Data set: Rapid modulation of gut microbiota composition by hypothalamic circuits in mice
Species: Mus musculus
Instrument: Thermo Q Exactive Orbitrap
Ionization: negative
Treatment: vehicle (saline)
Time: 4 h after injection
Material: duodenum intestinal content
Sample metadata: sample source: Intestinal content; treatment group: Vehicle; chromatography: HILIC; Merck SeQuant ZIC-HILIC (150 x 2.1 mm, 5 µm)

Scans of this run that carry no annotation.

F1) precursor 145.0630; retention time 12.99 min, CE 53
50.8424 <801>; 53.4540 <733>; 71.0543 <999>; 74.2924 <869>; 74.7220 <940>; 79.7243 <903>; 86.7219 <771>; 110.6223 <817>; 131.4872 <886>

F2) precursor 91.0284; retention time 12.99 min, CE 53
50.3054 <836>; 51.1476 <755>; 53.2245 <801>; 54.2450 <852>; 60.6236 <999>; 63.2950 <895>; 71.1138 <761>; 78.2819 <917>; 91.0297 <972>

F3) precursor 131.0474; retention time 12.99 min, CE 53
53.3275 <621>; 57.6122 <842>; 87.3715 <743>; 91.9907 <785>; 99.2605 <814>; 120.1259 <999>; 120.8279 <752>

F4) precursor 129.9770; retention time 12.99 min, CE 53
61.9885 <999>; 66.9675 <161>; 69.8971 <159>; 85.1224 <155>; 88.0418 <228>

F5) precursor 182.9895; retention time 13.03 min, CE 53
68.9959 <999>; 112.9871 <224>

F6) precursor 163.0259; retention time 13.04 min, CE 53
56.1553 <740>; 65.2813 <962>; 82.5002 <874>; 135.2594 <906>; 150.8971 <997>; 159.9484 <999>

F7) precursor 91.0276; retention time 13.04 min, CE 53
50.3954 <863>; 65.4362 <999>; 65.6805 <973>

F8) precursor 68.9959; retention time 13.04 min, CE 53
51.2766 <903>; 55.0261 <998>; 56.3871 <977>; 63.1899 <999>; 66.1919 <951>

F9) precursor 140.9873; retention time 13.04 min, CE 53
56.6612 <313>; 79.5534 <350>; 91.9900 <999>; 98.0524 <327>; 113.2237 <343>; 121.7556 <427>; 126.3368 <366>

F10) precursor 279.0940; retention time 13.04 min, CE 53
61.9884 <999>; 91.9889 <267>; 91.9935 <294>; 178.8885 <221>; 207.1577 <309>; 270.7231 <287>

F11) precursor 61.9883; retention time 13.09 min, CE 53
61.9883 <999>

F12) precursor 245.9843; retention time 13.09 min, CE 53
61.9883 <999>

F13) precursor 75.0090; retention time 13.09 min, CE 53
67.8660 <133>; 75.0091 <999>

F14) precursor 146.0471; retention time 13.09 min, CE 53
51.8364 <464>; 56.5320 <560>; 57.3913 <572>; 61.9882 <556>; 73.1325 <496>; 77.4914 <531>; 102.0569 <999>; 128.0364 <672>

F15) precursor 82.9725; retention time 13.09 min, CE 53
55.3841 <805>; 56.9544 <933>; 57.6063 <947>; 68.6966 <866>; 73.2084 <999>

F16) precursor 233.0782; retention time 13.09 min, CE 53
51.5523 <379>; 57.3480 <391>; 65.1737 <451>; 78.5364 <416>; 78.9594 <999>; 126.9567 <567>; 176.6974 <562>

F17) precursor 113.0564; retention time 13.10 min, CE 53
68.9959 <999>; 113.0565 <43>

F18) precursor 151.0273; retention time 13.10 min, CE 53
54.0727 <365>; 91.9884 <592>; 91.9934 <999>; 151.0272 <565>

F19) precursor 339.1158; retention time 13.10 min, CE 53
54.9817 <410>; 61.9882 <785>; 67.9615 <454>; 70.9504 <488>; 87.1100 <429>; 91.9890 <999>; 91.9941 <729>; 115.0805 <515>; 152.0042 <470>; 298.8785 <544>

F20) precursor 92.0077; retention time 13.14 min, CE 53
54.9465 <845>; 65.3916 <912>; 71.3555 <999>; 79.5311 <907>

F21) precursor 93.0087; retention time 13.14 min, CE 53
65.0146 <592>; 72.8382 <548>; 83.7368 <458>; 86.0334 <499>; 87.6601 <459>; 93.0104 <999>

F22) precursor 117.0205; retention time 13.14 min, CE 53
52.8847 <100>; 53.9346 <116>; 73.0297 <999>; 80.7832 <95>; 82.2020 <101>; 117.0210 <224>

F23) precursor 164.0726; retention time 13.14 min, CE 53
67.2886 <728>; 76.5153 <726>; 85.6649 <732>; 86.0372 <716>; 87.0091 <818>; 91.9920 <999>; 103.7165 <791>; 147.5069 <763>

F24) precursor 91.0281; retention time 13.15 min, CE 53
53.3331 <852>; 53.9291 <999>; 54.1038 <825>; 56.0742 <931>; 65.3419 <993>; 79.4909 <939>

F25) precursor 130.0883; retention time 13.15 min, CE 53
51.9400 <105>; 61.9883 <999>; 88.0411 <251>; 91.9935 <165>; 130.0888 <225>

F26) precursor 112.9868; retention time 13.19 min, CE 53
68.9959 <999>; 112.9870 <48>

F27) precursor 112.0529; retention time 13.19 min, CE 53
57.9165 <14>; 82.9454 <14>; 91.9910 <23>; 112.0531 <999>

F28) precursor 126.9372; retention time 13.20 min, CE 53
62.9676 <133>; 82.9466 <999>; 91.9898 <283>; 91.9946 <244>; 108.8942 <165>

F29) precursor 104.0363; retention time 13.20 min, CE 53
60.7147 <212>; 72.0092 <498>; 74.0250 <999>; 82.6569 <220>; 104.0367 <460>

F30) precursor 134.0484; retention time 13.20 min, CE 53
60.0744 <217>; 107.0377 <485>; 120.9612 <209>; 134.0485 <999>

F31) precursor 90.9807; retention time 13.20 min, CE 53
51.0683 <732>; 51.4103 <650>; 55.8785 <709>; 57.1622 <661>; 62.3072 <766>; 70.4097 <833>; 72.2884 <888>; 81.9725 <772>; 86.7122 <999>

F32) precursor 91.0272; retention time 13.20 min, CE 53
52.9111 <806>; 54.8982 <897>; 54.9684 <999>; 56.0580 <921>; 62.9228 <883>; 67.9217 <895>; 70.9625 <863>; 72.8863 <872>; 75.9825 <911>; 82.9192 <822>; 83.8712 <974>; 87.0138 <902>

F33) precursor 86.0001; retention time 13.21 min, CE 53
57.3222 <222>; 86.0003 <999>

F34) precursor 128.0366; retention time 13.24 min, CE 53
53.6326 <110>; 62.9300 <85>; 64.2076 <95>; 70.6573 <85>; 74.3180 <80>; 84.3594 <82>; 84.6403 <87>; 111.3859 <94>; 122.6497 <90>; 126.0519 <101>; 128.0369 <999>

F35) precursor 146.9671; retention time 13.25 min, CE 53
61.9884 <999>

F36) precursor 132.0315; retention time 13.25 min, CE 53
62.9656 <420>; 88.0411 <888>; 91.9921 <999>; 95.1288 <379>

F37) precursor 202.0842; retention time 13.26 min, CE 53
57.9341 <660>; 58.9414 <755>; 64.9972 <837>; 66.9772 <779>; 98.0664 <859>; 136.8659 <848>; 184.0743 <999>

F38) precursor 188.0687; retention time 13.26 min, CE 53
66.0734 <293>; 74.0251 <363>; 80.9188 <321>; 91.9919 <999>; 93.9061 <376>; 110.0668 <381>; 127.0014 <373>; 127.0109 <444>; 156.8390 <414>; 179.0364 <448>

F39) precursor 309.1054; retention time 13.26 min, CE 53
61.9884 <999>; 91.9885 <543>; 91.9935 <801>; 180.1873 <369>; 235.9585 <402>; 240.1872 <334>

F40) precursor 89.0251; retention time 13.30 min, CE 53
71.0142 <28>; 73.0695 <20>; 87.0100 <29>; 89.0252 <999>

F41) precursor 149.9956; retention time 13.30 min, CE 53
54.0489 <672>; 58.1540 <688>; 71.7988 <782>; 96.1187 <744>; 122.8380 <874>; 133.3691 <999>

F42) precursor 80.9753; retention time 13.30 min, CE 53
76.4625 <999>

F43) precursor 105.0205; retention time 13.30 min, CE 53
56.9676 <153>; 59.0139 <999>; 87.9124 <182>; 105.0202 <174>

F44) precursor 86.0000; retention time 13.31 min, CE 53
50.2947 <943>; 64.2871 <905>; 66.5674 <999>

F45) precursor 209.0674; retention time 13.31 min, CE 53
51.3669 <372>; 60.0853 <468>; 65.9672 <400>; 91.9898 <999>; 138.2246 <511>

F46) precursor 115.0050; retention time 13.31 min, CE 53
61.9254 <792>; 75.0687 <858>; 76.0895 <999>; 97.0378 <933>

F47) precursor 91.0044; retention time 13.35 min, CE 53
51.2490 <921>; 62.5085 <902>; 63.4484 <763>; 64.7860 <920>; 87.1872 <999>

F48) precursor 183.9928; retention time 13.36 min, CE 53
51.1958 <141>; 66.2312 <109>; 68.9958 <999>; 69.9993 <519>; 91.7031 <178>; 109.7785 <135>; 163.4444 <202>

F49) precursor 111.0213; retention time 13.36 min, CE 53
54.7065 <305>; 57.3774 <290>; 59.4606 <318>; 78.9595 <999>; 86.3632 <333>; 89.4361 <316>; 90.3922 <269>; 108.9794 <316>; 111.0214 <706>

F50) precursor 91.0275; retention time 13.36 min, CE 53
50.9011 <943>; 72.9938 <999>

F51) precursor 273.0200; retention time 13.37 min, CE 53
68.9959 <999>; 89.0250 <368>; 91.9894 <293>; 98.9202 <135>; 112.9868 <213>

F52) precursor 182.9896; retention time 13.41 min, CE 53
68.9959 <999>; 112.9871 <215>

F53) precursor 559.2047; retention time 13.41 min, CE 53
78.9594 <999>; 168.0445 <89>; 242.0815 <89>; 302.1012 <60>

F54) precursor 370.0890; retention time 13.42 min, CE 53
52.9631 <724>; 91.8844 <778>; 91.9914 <999>; 107.1195 <724>; 123.1197 <757>; 127.9870 <777>; 318.2088 <809>

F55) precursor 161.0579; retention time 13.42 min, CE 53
58.4955 <290>; 82.4312 <371>; 91.9921 <999>; 123.4193 <422>

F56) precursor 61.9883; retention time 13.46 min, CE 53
61.9883 <999>

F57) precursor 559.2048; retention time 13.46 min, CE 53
78.9594 <999>; 168.0443 <44>; 242.0804 <58>

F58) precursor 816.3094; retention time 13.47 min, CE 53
78.9595 <999>; 168.0442 <45>; 242.0807 <79>

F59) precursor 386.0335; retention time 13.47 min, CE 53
50.9303 <352>; 52.0506 <377>; 64.9751 <315>; 143.0480 <486>; 386.0360 <999>

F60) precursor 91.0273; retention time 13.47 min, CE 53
50.2122 <831>; 52.7141 <768>; 56.8108 <915>; 77.2285 <966>; 87.7450 <999>

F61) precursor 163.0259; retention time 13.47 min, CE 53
53.4819 <280>; 61.2591 <308>; 62.6401 <297>; 68.7637 <353>; 71.2383 <305>; 77.5919 <359>; 91.9892 <999>; 94.1574 <341>; 117.2439 <387>

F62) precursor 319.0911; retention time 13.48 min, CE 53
61.9884 <999>; 91.9887 <240>; 91.9943 <224>; 113.0395 <101>; 222.9025 <100>; 232.8896 <100>; 259.9887 <113>; 274.0868 <123>

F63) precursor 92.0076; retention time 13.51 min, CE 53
53.2847 <999>; 65.2764 <925>; 67.0170 <974>

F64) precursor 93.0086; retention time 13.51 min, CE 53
51.6697 <703>; 58.9248 <716>; 64.0736 <840>; 67.4995 <999>; 84.9276 <797>

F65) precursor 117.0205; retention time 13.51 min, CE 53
55.6190 <147>; 60.6107 <137>; 73.0296 <999>; 86.7180 <151>; 86.7232 <146>; 89.4501 <155>; 89.6574 <158>; 103.7876 <172>; 117.0211 <233>

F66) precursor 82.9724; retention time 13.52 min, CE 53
50.2163 <912>; 52.7098 <828>; 74.8915 <999>

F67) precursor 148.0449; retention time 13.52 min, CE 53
91.9907 <999>; 103.9942 <465>; 125.9187 <483>; 129.0670 <420>; 135.0893 <392>

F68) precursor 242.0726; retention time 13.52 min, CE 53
78.9595 <999>; 168.0444 <47>

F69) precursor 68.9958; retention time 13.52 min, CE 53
57.9965 <842>; 58.3852 <817>; 60.8002 <999>; 63.4574 <945>; 66.5459 <890>

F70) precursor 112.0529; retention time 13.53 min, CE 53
68.9958 <999>

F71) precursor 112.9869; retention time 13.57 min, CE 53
68.9959 <999>

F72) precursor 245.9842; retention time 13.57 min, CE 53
51.3631 <54>; 57.4738 <57>; 59.8440 <61>; 61.9884 <999>; 74.1906 <57>; 83.0579 <74>; 90.4274 <64>; 95.3922 <70>; 133.7953 <66>; 161.2530 <67>; 176.9091 <71>; 239.7223 <59>

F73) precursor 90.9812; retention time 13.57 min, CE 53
50.8074 <854>; 65.9896 <872>; 77.2679 <999>

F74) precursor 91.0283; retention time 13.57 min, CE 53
53.1786 <806>; 62.0729 <955>; 65.9514 <759>; 68.3178 <990>; 71.7620 <999>

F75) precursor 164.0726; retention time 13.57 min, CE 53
50.6527 <711>; 52.2911 <695>; 64.1942 <690>; 65.5162 <782>; 65.7103 <979>; 70.8069 <779>; 73.8453 <894>; 74.7098 <816>; 77.7281 <707>; 79.9772 <767>; 84.0075 <685>; 91.9896 <999>; 106.3050 <856>; 141.7081 <839>

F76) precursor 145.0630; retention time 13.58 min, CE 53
55.2128 <879>; 60.4668 <782>; 69.3735 <898>; 74.6582 <979>; 78.0406 <907>; 89.4636 <900>; 121.5712 <999>

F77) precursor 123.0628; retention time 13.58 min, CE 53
60.9440 <585>; 71.0067 <532>; 74.5271 <666>; 87.3171 <571>; 91.9910 <999>

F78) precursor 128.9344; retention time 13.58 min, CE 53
84.9438 <999>; 87.5201 <364>; 88.6692 <362>

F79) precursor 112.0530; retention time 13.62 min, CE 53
52.2333 <15>; 75.8122 <16>; 91.9888 <16>; 92.4239 <16>; 112.0532 <999>

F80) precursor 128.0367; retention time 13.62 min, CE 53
64.3360 <71>; 77.4174 <93>; 84.5772 <74>; 88.7502 <68>; 112.8289 <81>; 128.0367 <999>

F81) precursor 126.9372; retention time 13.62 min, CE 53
82.9467 <999>; 87.9066 <185>; 90.9162 <160>; 99.7450 <155>

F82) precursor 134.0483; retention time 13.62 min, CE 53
67.0694 <164>; 72.0174 <190>; 91.9917 <999>; 107.0375 <517>; 116.0082 <254>; 134.0486 <864>

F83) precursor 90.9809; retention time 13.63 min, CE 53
51.5989 <838>; 57.4994 <999>; 81.5418 <996>

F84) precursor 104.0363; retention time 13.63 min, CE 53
65.0731 <224>; 72.0096 <484>; 74.0250 <999>; 104.0368 <539>

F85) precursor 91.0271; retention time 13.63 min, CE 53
59.1196 <849>; 59.1679 <802>; 61.3199 <999>; 78.0614 <861>

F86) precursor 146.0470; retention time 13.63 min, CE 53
61.9884 <853>; 77.9921 <725>; 86.0832 <763>; 105.1128 <968>; 108.9000 <999>

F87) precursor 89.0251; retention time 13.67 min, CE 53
71.0140 <35>; 86.1223 <24>; 87.0092 <25>; 89.0251 <999>

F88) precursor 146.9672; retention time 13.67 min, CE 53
61.9883 <999>; 77.0087 <41>; 91.9902 <59>

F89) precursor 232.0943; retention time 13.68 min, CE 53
73.9584 <168>; 91.9906 <228>; 99.9269 <999>; 115.9223 <289>; 143.1301 <141>

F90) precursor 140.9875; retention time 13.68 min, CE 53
52.2369 <418>; 58.3354 <409>; 72.5768 <398>; 85.3282 <529>; 91.3083 <480>; 91.9917 <999>; 124.7146 <488>

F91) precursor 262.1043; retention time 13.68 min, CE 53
51.6580 <534>; 75.0289 <769>; 91.9926 <999>; 94.2405 <659>; 110.7061 <704>; 133.3855 <688>; 136.5756 <749>; 201.7681 <779>; 218.7184 <752>
